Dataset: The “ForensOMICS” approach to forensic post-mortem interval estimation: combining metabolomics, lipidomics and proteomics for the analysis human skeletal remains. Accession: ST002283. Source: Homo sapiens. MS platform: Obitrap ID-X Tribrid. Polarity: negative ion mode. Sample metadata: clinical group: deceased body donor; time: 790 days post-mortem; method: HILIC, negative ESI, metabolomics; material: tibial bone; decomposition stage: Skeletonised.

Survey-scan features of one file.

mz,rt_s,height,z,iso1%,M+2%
1071.890,756,3.4e4,1,65,42
1148.000,756,2.9e4,-,-,-
440.284,757,3.6e4,-,-,-
1102.998,757,2.7e4,-,-,-
690.764,757,2.4e4,-,-,-
782.827,757,2.3e4,-,-,-
709.361,758,3.4e4,-,-,-
832.564,759,3.4e4,-,-,-
1077.834,759,5.0e4,-,-,-
848.669,760,4.4e4,-,-,-
762.455,760,2.3e4,-,-,-
894.649,761,9.0e4,-,-,-
991.636,761,3.9e4,-,-,-
979.758,761,8.1e4,1,65,29
1085.907,761,6.5e4,1,89,-
831.652,761,4.5e4,-,-,-
488.322,761,2.5e4,-,-,-
646.853,762,5.7e4,-,-,-
1093.844,762,5.2e4,-,-,-
896.653,762,3.8e4,-,-,-
1033.682,762,2.6e4,1,64,-
872.631,762,2.5e4,-,-,-
413.265,762,2.4e4,-,-,-
482.331,762,9.9e4,-,-,-
946.648,762,9.3e4,1,66,-
1049.797,762,5.6e4,-,-,-
913.677,762,4.0e4,-,-,-
411.191,762,2.4e4,-,-,-
992.638,763,3.4e4,-,-,-
580.863,763,3.1e4,-,-,-
626.791,764,2.9e4,-,-,-
912.678,764,8.3e4,-,-,-
895.652,764,7.6e4,-,-,-
1091.844,764,6.8e4,1,73,-
987.693,764,5.9e4,-,-,-
1050.799,764,4.1e4,1,101,74
1094.844,764,2.9e4,-,-,-
764.774,764,2.7e4,-,-,-
1110.857,764,2.4e4,-,-,-
1062.829,765,3.9e4,-,-,-
